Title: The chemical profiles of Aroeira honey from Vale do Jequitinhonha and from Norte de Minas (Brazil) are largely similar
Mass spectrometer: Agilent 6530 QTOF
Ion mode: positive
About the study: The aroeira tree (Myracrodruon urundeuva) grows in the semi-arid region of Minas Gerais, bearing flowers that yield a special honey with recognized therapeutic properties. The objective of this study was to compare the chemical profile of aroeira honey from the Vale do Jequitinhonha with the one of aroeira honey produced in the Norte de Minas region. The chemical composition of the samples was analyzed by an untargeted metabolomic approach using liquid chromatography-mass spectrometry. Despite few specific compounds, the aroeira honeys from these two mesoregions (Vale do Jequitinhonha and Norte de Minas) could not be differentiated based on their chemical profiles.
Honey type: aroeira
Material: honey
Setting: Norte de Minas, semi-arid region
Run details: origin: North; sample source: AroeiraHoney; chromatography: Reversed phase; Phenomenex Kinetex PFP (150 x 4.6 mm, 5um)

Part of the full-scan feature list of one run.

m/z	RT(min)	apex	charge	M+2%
552.971	8.83	9.1e2	-	-
209.115	8.84	2.0e3	-	-
217.105	8.84	1.4e3	-	-
341.267	8.84	1.1e3	-	-
238.978	8.85	2.2e3	-	-
150.114	8.85	1.6e3	-	-
166.122	8.85	1.1e3	-	-
299.163	8.85	9.9e2	-	-
225.035	8.86	1.9e3	-	-
441.295	8.86	1.9e3	-	-
347.084	8.86	1.6e3	-	-
943.992	8.86	1.5e3	1	-
345.043	8.86	1.5e3	-	-
193.019	8.86	1.3e3	-	-
345.148	8.86	1.2e3	-	-
240.976	8.86	1.1e3	-	-
387.142	8.86	1.1e3	-	-
431.179	8.86	9.1e2	-	-
136.076	8.87	3.5e3	-	-
236.985	8.87	2.8e3	-	-
315.156	8.87	2.4e3	1	-
425.053	8.87	2.4e3	1	-
205.028	8.87	2.3e3	-	-
234.031	8.87	1.9e3	-	-
607.109	8.87	1.9e3	-	-
253.030	8.87	1.6e3	-	-
401.031	8.87	1.6e3	-	-
235.028	8.87	1.4e3	-	-
384.193	8.87	1.2e3	-	-
623.073	8.87	1.2e3	-	-
629.098	8.87	1.1e3	1	-
407.139	8.87	1.0e3	-	-
345.142	8.87	1.0e3	-	-
278.974	8.87	9.4e2	-	-
307.148	8.87	9.2e2	-	-
370.087	8.87	9.1e2	-	-
123.046	8.87	9.0e2	-	-
118.981	8.87	3.1e3	-	-
208.991	8.87	3.0e3	-	-
159.042	8.87	2.9e3	-	-
567.118	8.87	2.8e3	-	-
403.071	8.87	2.5e3	-	-
254.951	8.87	2.2e3	-	-
105.035	8.87	1.9e3	-	-
156.034	8.87	1.8e3	-	-
369.083	8.87	1.7e3	-	-
353.305	8.87	1.7e3	-	-
147.983	8.87	1.6e3	-	-
365.107	8.87	1.5e3	-	-
148.991	8.87	1.3e3	-	-
501.046	8.87	1.3e3	-	-
303.013	8.87	1.2e3	-	-
136.050	8.87	1.2e3	-	-
210.985	8.87	1.2e3	-	-
360.106	8.87	1.1e3	-	-
107.050	8.87	1.1e3	-	-
449.078	8.87	1.0e3	-	-
681.223	8.87	1.0e3	-	-
108.059	8.87	1.0e3	-	-
256.947	8.87	9.7e2	-	-
321.097	8.87	9.4e2	-	-
135.044	8.88	2.9e3	-	-
499.145	8.88	2.9e3	-	-
264.981	8.88	2.7e3	-	-
210.962	8.88	1.5e3	-	-
362.197	8.88	1.4e3	-	-
223.000	8.88	1.3e3	-	-
207.032	8.88	1.3e3	-	-
431.069	8.88	1.3e3	-	-
583.134	8.88	9.3e2	-	-
425.215	8.88	9.0e2	-	-
535.234	8.89	1.6e3	-	-
325.273	8.89	1.3e3	-	-
250.087	8.89	1.0e3	-	-
117.070	8.90	1.7e3	-	-
455.154	8.90	1.2e3	-	-
195.092	8.91	2.1e3	-	-
305.154	8.91	1.9e3	-	-
143.074	8.91	1.2e3	-	-
207.033	8.91	1.2e3	-	-
265.025	8.91	1.2e3	-	-
170.072	8.91	1.0e3	-	-
145.123	8.91	1.0e3	-	-
267.059	8.91	9.8e2	-	-
267.120	8.92	2.1e3	-	-
175.123	8.92	1.7e3	-	-
463.168	8.92	1.2e3	-	-
130.066	8.93	3.1e3	-	-
234.147	8.93	1.2e3	-	-
335.107	8.93	1.1e3	-	-
215.127	8.93	1.1e3	-	-
162.112	8.93	9.6e2	-	-
513.160	8.93	9.3e2	-	-
130.064	8.94	2.2e3	-	-
429.242	8.94	1.2e3	-	-
123.080	8.94	9.9e2	-	-
133.065	8.95	1.4e3	-	-
313.174	8.95	1.2e3	-	-
327.202	8.96	3.4e3	1	-
151.076	8.96	1.3e3	-	-
